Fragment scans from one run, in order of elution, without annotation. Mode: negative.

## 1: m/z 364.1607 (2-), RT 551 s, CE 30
56.3769 / 1; 61.9884 / 10; 64.4159 / 1; 67.8958 / 8; 74.0247 / 29; 96.9600 / 32; 97.4394 / 6; 100.0403 / 5; 154.3020 / 1; 247.4512 / 2;
364.1604 / 100; 482.2505 / 2; 498.3261 / 1; 654.2908 / 4

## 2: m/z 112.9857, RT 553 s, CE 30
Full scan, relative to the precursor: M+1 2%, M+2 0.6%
53.3996 / 11; 66.1387 / 11; 67.7759 / 100; 67.7799 / 21; 77.5240 / 11; 78.3557 / 13; 84.0978 / 11; 94.3125 / 13; 94.7005 / 11; 97.4404 / 56;
105.9530 / 12; 107.6930 / 13

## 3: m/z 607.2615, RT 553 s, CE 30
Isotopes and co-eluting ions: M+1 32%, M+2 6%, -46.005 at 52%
61.9884 / 100; 68.0234 / 49; 89.9467 / 49; 221.2171 / 61; 344.7521 / 54; 359.9161 / 56

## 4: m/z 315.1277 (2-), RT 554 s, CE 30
70.6151 / 1; 79.9570 / 1; 95.2163 / 1; 96.9601 / 6; 97.4421 / 1; 110.5374 / 1; 238.7811 / 1; 267.1847 / 1; 287.0274 / 1; 287.1377 / 1;
315.1276 / 100; 316.6371 / 1; 420.2708 / 1; 533.2948 / 1

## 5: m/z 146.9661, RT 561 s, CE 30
61.9884 / 100; 87.9252 / 6; 102.9488 / 15; 123.9463 / 2

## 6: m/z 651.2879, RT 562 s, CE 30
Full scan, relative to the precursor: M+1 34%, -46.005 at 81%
61.9883 / 94; 124.0771 / 33; 134.0328 / 32; 181.1676 / 26; 232.7895 / 28; 267.7430 / 27; 359.6908 / 37; 370.3185 / 26; 545.3162 / 32; 589.3025 / 100

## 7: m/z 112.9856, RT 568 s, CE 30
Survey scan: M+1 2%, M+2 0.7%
65.4077 / 100; 67.1858 / 98

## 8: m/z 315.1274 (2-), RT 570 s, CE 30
68.4787 / 3; 79.9572 / 2; 96.9600 / 4; 97.4355 / 1; 97.4412 / 2; 101.5910 / 1; 102.7928 / 1; 125.6094 / 1; 267.0595 / 1; 283.0449 / 1;
300.1039 / 2; 315.1277 / 100; 533.2955 / 2

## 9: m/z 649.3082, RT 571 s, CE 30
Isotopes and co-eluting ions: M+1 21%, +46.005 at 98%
59.0139 / 7; 61.0295 / 3; 105.0555 / 3; 117.9559 / 2; 121.0294 / 100; 122.0330 / 5; 223.1232 / 3; 225.2675 / 2; 363.1321 / 4; 649.3053 / 74

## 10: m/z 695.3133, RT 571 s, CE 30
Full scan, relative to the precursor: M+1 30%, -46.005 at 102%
61.9883 / 25; 68.0789 / 100; 240.0065 / 19; 260.0259 / 19; 278.1667 / 17; 363.1327 / 74; 593.8137 / 19; 611.2816 / 69; 647.9316 / 20

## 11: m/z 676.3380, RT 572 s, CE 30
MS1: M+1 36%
61.9884 / 1; 67.9245 / 2; 67.9286 / 2; 169.0850 / 1; 507.6127 / 1; 514.2834 / 3; 613.2875 / 1; 676.3375 / 100

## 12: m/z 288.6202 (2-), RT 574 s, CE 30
68.6197 / 2; 68.6237 / 3; 96.9601 / 21; 97.4410 / 2; 120.0820 / 22; 123.0685 / 1; 124.0767 / 7; 164.0717 / 7; 234.7429 / 1; 278.7064 / 1;
288.6197 / 100; 479.2656 / 1; 480.2800 / 7; 481.2817 / 2

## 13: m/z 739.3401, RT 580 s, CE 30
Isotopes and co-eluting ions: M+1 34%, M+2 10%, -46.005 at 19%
56.0868 / 76; 101.8634 / 86; 156.0695 / 99; 192.9056 / 94; 216.2476 / 79; 289.9974 / 100; 336.2758 / 91; 506.2601 / 96

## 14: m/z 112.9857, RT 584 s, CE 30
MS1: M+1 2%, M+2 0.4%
60.0687 / 89; 66.2285 / 81; 68.2945 / 76; 70.1371 / 100; 93.0920 / 78

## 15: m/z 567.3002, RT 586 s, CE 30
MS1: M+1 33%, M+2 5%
63.0326 / 1; 63.0362 / 5; 95.9966 / 1; 96.9601 / 8; 115.0261 / 1; 159.1833 / 1; 183.7888 / 1; 307.3546 / 1; 366.9341 / 1; 512.9724 / 1;
567.3001 / 100

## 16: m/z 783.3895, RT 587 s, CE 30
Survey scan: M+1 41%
59.0674 / 86; 196.9643 / 89; 336.0218 / 94; 442.3243 / 99; 763.1018 / 100

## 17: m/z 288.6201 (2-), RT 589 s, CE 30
68.0319 / 2; 68.0361 / 1; 72.1564 / 1; 79.9576 / 1; 96.9601 / 19; 97.4378 / 1; 120.0818 / 7; 124.0767 / 1; 164.0718 / 2; 288.6197 / 100;
480.2794 / 9; 481.2827 / 3; 482.2842 / 1

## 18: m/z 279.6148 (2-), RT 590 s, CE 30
50.6750 / 1; 79.9573 / 2; 80.1993 / 1; 82.5684 / 1; 96.9601 / 37; 115.0404 / 1; 130.4458 / 1; 146.5244 / 1; 168.5218 / 1; 213.2620 / 1;
279.6144 / 100; 462.2680 / 20; 463.2716 / 6

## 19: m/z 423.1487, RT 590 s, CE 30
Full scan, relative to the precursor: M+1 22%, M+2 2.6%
79.9575 / 4; 80.9651 / 15; 96.9600 / 13; 322.3206 / 1; 423.1483 / 100

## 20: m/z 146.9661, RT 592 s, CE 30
61.9884 / 100; 68.0395 / 12; 87.9255 / 6; 102.9489 / 16; 123.9469 / 4

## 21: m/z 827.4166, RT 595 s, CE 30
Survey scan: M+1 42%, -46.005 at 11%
67.9820 / 100; 143.9579 / 14; 365.8503 / 14; 480.8900 / 16; 508.4490 / 13

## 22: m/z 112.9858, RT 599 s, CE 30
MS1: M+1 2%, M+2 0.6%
60.1685 / 83; 80.9553 / 80; 86.0066 / 100

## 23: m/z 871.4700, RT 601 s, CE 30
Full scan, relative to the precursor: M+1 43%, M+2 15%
67.8218 / 100; 67.8257 / 58; 80.7340 / 19; 91.8446 / 17; 97.4384 / 84; 108.4939 / 17; 132.5430 / 19; 137.6996 / 18; 272.0398 / 22; 272.6716 / 21;
347.6357 / 20

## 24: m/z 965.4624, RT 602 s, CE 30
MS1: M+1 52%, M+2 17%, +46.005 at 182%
317.2122 / 10; 413.2329 / 3; 479.2654 / 5; 641.3185 / 6; 803.3935 / 100; 804.3973 / 24

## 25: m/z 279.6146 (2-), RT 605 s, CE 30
51.3652 / 2; 68.6784 / 3; 79.9571 / 1; 82.4454 / 1; 96.9600 / 35; 97.4377 / 1; 97.4428 / 1; 114.4685 / 1; 235.6601 / 1; 279.6143 / 100;
420.5947 / 1; 424.2245 / 1; 462.2684 / 19; 463.2715 / 4

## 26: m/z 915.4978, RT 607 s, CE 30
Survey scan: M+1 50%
67.9653 / 100; 67.9694 / 90; 109.0325 / 24; 121.0308 / 29; 256.1806 / 24; 569.6411 / 27; 757.0132 / 28

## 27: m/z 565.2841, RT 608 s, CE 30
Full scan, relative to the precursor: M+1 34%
67.9349 / 6; 96.9601 / 8; 132.1539 / 1; 163.0229 / 1; 171.1023 / 1; 197.9362 / 1; 211.1339 / 1; 229.1441 / 2; 289.0635 / 1; 329.2323 / 1;
451.6924 / 1; 465.2271 / 1; 499.2010 / 1; 565.2818 / 100

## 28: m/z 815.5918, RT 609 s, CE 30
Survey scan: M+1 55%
361.2734 / 2; 407.2799 / 100; 408.2849 / 15; 772.3632 / 2

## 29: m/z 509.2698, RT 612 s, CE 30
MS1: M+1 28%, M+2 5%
120.0124 / 100; 158.9915 / 4; 366.1754 / 23; 368.4087 / 6

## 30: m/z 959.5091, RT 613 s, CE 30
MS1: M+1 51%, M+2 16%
101.9028 / 77; 222.9831 / 79; 252.9563 / 73; 320.0946 / 84; 349.3243 / 80; 356.1827 / 72; 435.3995 / 79; 772.1910 / 100; 816.9866 / 82; 919.1166 / 86

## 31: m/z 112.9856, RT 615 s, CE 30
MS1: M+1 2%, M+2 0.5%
68.2429 / 100; 75.5472 / 17; 86.1260 / 21; 89.2732 / 16; 97.4388 / 45; 110.4623 / 16

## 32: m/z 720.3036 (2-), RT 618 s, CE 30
101.0242 / 3; 113.0244 / 49; 127.0401 / 4; 161.0454 / 4; 175.0246 / 14; 247.0828 / 3; 404.1967 / 3; 439.3215 / 27; 440.3240 / 6; 631.2808 / 3;
697.3001 / 100; 697.8016 / 58; 698.3021 / 14; 1025.5741 / 5

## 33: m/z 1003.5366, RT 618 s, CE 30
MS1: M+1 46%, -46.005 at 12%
247.8519 / 60; 255.9702 / 67; 772.2646 / 100; 877.9255 / 74; 895.7990 / 75; 938.3882 / 66

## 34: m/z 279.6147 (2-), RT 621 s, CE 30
63.7008 / 2; 68.6773 / 7; 93.6797 / 2; 96.9601 / 31; 97.4370 / 2; 97.4422 / 3; 97.4788 / 2; 107.1755 / 2; 206.5119 / 2; 279.6143 / 100;
395.1577 / 2; 425.7946 / 2; 462.2698 / 15; 463.2726 / 5

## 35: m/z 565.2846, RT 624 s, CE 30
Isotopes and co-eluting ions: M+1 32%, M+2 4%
60.9886 / 1; 96.8877 / 2; 96.9600 / 8; 187.8028 / 2; 473.1888 / 2; 498.2905 / 4; 565.2843 / 100

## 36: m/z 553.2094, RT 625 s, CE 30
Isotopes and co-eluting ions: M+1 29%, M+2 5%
53.0778 / 4; 96.9600 / 100; 209.0454 / 4; 433.1572 / 4; 485.2212 / 75; 507.2031 / 74; 508.2062 / 5

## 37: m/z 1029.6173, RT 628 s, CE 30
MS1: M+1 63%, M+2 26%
514.2847 / 100; 515.2880 / 15

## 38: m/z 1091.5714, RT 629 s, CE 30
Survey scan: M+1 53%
146.0023 / 41; 319.0771 / 58; 514.2875 / 100; 657.8185 / 50; 852.9489 / 51; 877.0775 / 51

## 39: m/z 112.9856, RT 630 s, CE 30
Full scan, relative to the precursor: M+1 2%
68.0800 / 66; 68.0841 / 100; 75.6175 / 28; 97.4399 / 86

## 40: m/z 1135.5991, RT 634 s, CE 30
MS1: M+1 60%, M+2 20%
121.0296 / 97; 121.0463 / 93; 663.6699 / 100; 1040.6130 / 99; 1044.2936 / 99

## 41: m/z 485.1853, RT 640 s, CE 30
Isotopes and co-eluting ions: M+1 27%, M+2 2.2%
53.9118 / 8; 53.9157 / 3; 96.9600 / 25; 152.9868 / 10; 331.1512 / 3; 331.1604 / 2; 331.1914 / 100; 331.2319 / 2; 332.1948 / 10

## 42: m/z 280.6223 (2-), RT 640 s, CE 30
70.6180 / 2; 96.9600 / 27; 98.9557 / 2; 161.8766 / 2; 193.1231 / 3; 217.8756 / 2; 220.7913 / 2; 237.1133 / 6; 280.6220 / 100; 448.4141 / 2;
463.2713 / 2; 464.2823 / 13; 465.2859 / 4; 524.6018 / 2

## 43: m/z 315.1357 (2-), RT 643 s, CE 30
61.5350 / 3; 81.1186 / 2; 83.4851 / 3; 223.6443 / 2; 253.1346 / 100; 253.1611 / 5; 254.1380 / 6; 271.0616 / 4; 285.1252 / 4; 297.1725 / 3

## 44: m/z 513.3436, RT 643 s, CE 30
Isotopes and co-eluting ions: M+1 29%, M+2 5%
68.0797 / 53; 70.9517 / 8; 79.9572 / 14; 96.9600 / 22; 124.0069 / 47; 159.1964 / 10; 166.0181 / 9; 211.2570 / 7; 213.0098 / 9; 467.3367 / 71;
513.3477 / 100

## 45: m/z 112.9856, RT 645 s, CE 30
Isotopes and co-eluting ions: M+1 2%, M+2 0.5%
76.3944 / 95; 82.6699 / 100

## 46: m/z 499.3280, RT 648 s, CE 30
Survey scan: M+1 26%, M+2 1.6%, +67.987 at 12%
68.0904 / 31; 96.9598 / 6; 102.8607 / 5; 137.0552 / 6; 173.8100 / 6; 499.3308 / 100

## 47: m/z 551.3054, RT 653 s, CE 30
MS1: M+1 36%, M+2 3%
53.9722 / 1; 67.9461 / 8; 96.9602 / 5; 166.1953 / 1; 284.2198 / 1; 416.2087 / 1; 549.0282 / 1; 551.3057 / 100

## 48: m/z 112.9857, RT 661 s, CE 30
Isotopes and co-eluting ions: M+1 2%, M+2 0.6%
53.0687 / 13; 68.1345 / 100; 69.0186 / 16; 69.6128 / 15; 97.4381 / 52

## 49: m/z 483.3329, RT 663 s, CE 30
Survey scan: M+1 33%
61.9881 / 76; 96.9600 / 100; 217.2701 / 55; 253.8319 / 52

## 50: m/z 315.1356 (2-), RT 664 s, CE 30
67.9889 / 1; 67.9918 / 2; 68.4821 / 4; 79.9575 / 6; 97.4413 / 2; 120.0817 / 2; 215.1192 / 6; 243.1136 / 3; 243.1500 / 3; 253.1346 / 10;
271.1459 / 5; 287.1401 / 19; 300.0273 / 22; 315.1347 / 100

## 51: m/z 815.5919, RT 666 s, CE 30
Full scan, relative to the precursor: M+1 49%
407.2801 / 100; 408.2836 / 15; 815.5948 / 2

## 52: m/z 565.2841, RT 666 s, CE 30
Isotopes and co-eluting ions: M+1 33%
62.8085 / 2; 62.8122 / 5; 96.9600 / 7; 153.1922 / 1; 565.2839 / 100

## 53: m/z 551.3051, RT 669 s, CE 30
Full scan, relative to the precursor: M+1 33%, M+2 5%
61.2553 / 1; 61.2588 / 5; 67.8430 / 1; 96.9599 / 4; 551.3046 / 100

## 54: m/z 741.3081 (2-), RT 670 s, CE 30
109.0294 / 2; 113.0243 / 37; 127.0400 / 3; 175.0247 / 11; 435.1512 / 11; 436.1520 / 3; 439.3220 / 14; 440.3256 / 3; 631.2779 / 3; 718.3058 / 100;
718.8072 / 53; 718.9363 / 3; 719.3105 / 12; 809.4153 / 5

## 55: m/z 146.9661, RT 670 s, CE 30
61.9884 / 100; 87.9254 / 2; 102.9486 / 12; 123.9466 / 2; 146.9662 / 2

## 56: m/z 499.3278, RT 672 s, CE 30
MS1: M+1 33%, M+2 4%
82.9665 / 8; 178.9581 / 8; 219.0346 / 8; 499.3322 / 100

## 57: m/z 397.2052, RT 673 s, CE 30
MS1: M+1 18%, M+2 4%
96.9600 / 63; 397.2061 / 100

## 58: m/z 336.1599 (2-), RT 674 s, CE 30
68.9983 / 1; 71.0136 / 2; 75.0087 / 12; 85.0296 / 8; 87.0090 / 2; 96.9601 / 25; 112.0166 / 5; 113.0241 / 3; 311.1326 / 2; 336.1596 / 100;
463.2921 / 2; 479.2844 / 4; 497.2959 / 10; 498.2963 / 2

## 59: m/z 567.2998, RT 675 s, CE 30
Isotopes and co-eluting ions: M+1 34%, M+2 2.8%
63.0362 / 5; 67.0075 / 1; 81.0576 / 1; 96.9599 / 1; 182.1220 / 1; 291.8824 / 1; 302.3479 / 1; 319.0397 / 1; 414.4522 / 1; 446.2901 / 3;
567.2994 / 100

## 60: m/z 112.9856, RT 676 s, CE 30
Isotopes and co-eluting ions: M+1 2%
65.3660 / 12; 65.6966 / 13; 67.9582 / 100; 79.8991 / 12; 85.6006 / 13; 97.4406 / 56

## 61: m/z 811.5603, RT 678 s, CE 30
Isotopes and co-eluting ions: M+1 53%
67.9420 / 5; 289.2183 / 2; 405.2645 / 100; 406.2676 / 16

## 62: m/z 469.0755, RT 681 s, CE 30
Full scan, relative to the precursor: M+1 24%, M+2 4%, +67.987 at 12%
61.9883 / 4; 96.9600 / 10; 121.0294 / 95; 181.0659 / 6; 225.0556 / 12; 313.0720 / 50; 314.0752 / 3; 357.0622 / 12; 379.0448 / 8; 401.0875 / 100;
401.1422 / 3; 402.0910 / 8; 423.2733 / 3; 469.0751 / 9

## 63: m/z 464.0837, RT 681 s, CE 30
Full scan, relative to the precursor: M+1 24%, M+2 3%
50.9800 / 3; 61.9883 / 100; 96.9599 / 12; 121.0299 / 4; 191.8413 / 3; 205.9925 / 3; 253.1355 / 9; 348.1712 / 9; 376.2039 / 6; 401.0880 / 6;
420.1921 / 14

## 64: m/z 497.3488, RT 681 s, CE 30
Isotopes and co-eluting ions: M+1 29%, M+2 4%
61.9276 / 50; 76.0152 / 48; 103.9488 / 47; 111.9644 / 57; 497.3436 / 100

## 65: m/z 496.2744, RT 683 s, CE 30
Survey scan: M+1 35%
67.9952 / 9; 96.9595 / 1; 142.8400 / 1; 318.1839 / 1; 496.2731 / 100

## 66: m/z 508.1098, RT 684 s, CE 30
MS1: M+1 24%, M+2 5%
61.9884 / 100; 68.0968 / 3; 68.1008 / 6; 84.0088 / 3; 96.9600 / 4; 379.0420 / 3

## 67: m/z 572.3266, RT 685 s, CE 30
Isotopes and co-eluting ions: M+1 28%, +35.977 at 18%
61.9884 / 3; 68.0432 / 15; 79.9574 / 8; 124.0076 / 7; 152.0026 / 4; 460.6768 / 2; 503.5782 / 2; 563.5253 / 2; 572.3282 / 100

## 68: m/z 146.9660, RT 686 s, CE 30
61.9883 / 100; 87.9252 / 5; 90.9334 / 3; 102.9486 / 15; 123.9465 / 3; 146.9662 / 2

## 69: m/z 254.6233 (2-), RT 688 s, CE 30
69.5646 / 6; 74.0247 / 78; 76.5357 / 2; 83.8817 / 2; 96.9599 / 39; 97.4401 / 4; 137.5644 / 2; 141.9592 / 4; 157.9401 / 3; 254.6226 / 100;
299.8792 / 3; 435.2211 / 40; 436.2249 / 8; 468.9636 / 3

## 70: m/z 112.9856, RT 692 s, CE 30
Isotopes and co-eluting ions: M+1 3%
53.0870 / 11; 67.9017 / 100; 72.3939 / 11; 81.6331 / 12; 97.4377 / 46; 97.4435 / 22

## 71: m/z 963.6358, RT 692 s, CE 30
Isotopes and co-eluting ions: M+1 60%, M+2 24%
498.2895 / 100; 499.2929 / 17

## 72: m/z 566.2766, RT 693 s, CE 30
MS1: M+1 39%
67.8802 / 6; 498.2897 / 100; 499.2921 / 12; 520.2181 / 5; 566.2834 / 30

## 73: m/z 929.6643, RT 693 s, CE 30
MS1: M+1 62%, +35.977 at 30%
74.0248 / 15; 464.3015 / 100; 465.3049 / 19

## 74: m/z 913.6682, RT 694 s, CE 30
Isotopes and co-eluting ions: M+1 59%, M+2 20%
74.0247 / 15; 448.3064 / 8; 464.3013 / 100; 465.3046 / 18

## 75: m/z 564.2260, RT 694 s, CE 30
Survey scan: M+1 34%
61.9884 / 6; 62.9242 / 4; 96.9600 / 7; 115.9205 / 11; 116.9285 / 5; 275.2066 / 5; 518.2197 / 100; 519.2237 / 12; 536.2316 / 42; 550.2104 / 18;
564.2217 / 65

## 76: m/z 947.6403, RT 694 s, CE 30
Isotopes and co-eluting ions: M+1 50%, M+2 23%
67.9630 / 39; 87.1137 / 6; 144.0965 / 5; 193.2490 / 7; 481.2801 / 6; 492.2099 / 6; 498.2896 / 100; 499.2917 / 15; 655.5889 / 6; 659.9130 / 7;
679.2816 / 5; 772.8708 / 7; 776.4563 / 5

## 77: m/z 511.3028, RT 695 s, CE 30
61.9883 / 80; 74.0246 / 3; 79.9572 / 3; 94.8677 / 2; 96.9600 / 100; 246.0995 / 3; 373.2753 / 3; 448.3037 / 10; 500.9733 / 3

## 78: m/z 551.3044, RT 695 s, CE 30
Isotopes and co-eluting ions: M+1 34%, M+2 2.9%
96.9600 / 3; 551.3047 / 100

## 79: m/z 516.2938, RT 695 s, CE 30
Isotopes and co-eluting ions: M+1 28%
74.0247 / 55; 96.9601 / 10; 227.7520 / 8; 252.2439 / 6; 267.8734 / 7; 292.0171 / 7; 434.2844 / 8; 448.3065 / 82; 516.2993 / 100

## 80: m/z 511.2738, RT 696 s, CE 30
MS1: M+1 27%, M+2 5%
61.9883 / 12; 67.9215 / 12; 96.9599 / 72; 349.8398 / 2; 448.3110 / 2; 511.2699 / 100

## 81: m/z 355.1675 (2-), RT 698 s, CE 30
59.0139 / 12; 71.0139 / 8; 75.0087 / 6; 85.0295 / 24; 95.0139 / 7; 99.0088 / 10; 113.0243 / 48; 129.0193 / 5; 175.0246 / 14; 267.1513 / 81;
267.6529 / 22; 355.1680 / 41; 535.3101 / 100; 536.3135 / 28

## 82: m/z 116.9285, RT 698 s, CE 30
57.8678 / 76; 59.6788 / 84; 60.7950 / 89; 66.9426 / 90; 70.6184 / 100; 76.5600 / 88; 80.4340 / 88; 93.5769 / 96

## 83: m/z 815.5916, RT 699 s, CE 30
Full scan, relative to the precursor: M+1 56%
407.2799 / 100; 408.2834 / 14; 815.5920 / 4

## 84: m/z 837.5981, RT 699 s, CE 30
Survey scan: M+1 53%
62.0480 / 3; 93.0594 / 3; 93.0646 / 5; 269.1775 / 3; 407.2799 / 70; 408.2851 / 9; 447.2698 / 4; 628.8724 / 3; 642.8945 / 4; 662.0876 / 4;
756.4406 / 3; 837.5975 / 100

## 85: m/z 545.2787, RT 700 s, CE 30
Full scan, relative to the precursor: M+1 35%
67.9877 / 21; 80.9650 / 5; 96.9599 / 6; 128.8380 / 3; 197.8979 / 3; 206.2475 / 3; 393.6619 / 3; 533.2586 / 3; 545.2763 / 100

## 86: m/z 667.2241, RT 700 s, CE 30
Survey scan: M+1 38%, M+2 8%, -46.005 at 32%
78.0596 / 77; 110.9360 / 77; 121.0289 / 100; 173.8020 / 99; 223.2282 / 87; 243.1408 / 70; 264.0706 / 80; 267.2276 / 76; 331.8522 / 76; 506.0572 / 96;
577.8143 / 91

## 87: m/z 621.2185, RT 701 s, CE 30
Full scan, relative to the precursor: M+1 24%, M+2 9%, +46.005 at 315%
59.0138 / 4; 69.0271 / 4; 121.0294 / 100; 124.0764 / 4; 181.0653 / 6; 225.0556 / 4; 255.1509 / 2; 259.1453 / 3; 287.1397 / 3; 313.0716 / 4;
321.1458 / 6; 553.3202 / 12; 559.2908 / 6; 621.2165 / 62

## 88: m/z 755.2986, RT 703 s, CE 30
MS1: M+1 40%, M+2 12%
76.1064 / 60; 98.0253 / 60; 103.0363 / 74; 108.0684 / 62; 121.0290 / 100; 131.0275 / 69; 193.2254 / 68; 195.0733 / 67; 240.9919 / 72; 353.7328 / 67;
359.6536 / 76; 446.7163 / 69; 647.3625 / 88

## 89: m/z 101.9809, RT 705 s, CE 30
84.2055 / 100

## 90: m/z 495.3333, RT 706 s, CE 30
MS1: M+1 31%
61.9883 / 6; 79.9574 / 12; 89.0245 / 37; 96.9598 / 15; 117.0198 / 6; 200.8980 / 6; 223.0259 / 9; 255.2367 / 6; 361.9438 / 7; 415.2493 / 16;
465.9979 / 7; 495.3376 / 100

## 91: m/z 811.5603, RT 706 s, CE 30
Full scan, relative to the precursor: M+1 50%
405.2643 / 100; 406.2676 / 16

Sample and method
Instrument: Thermo Scientific Q Exactive Plus
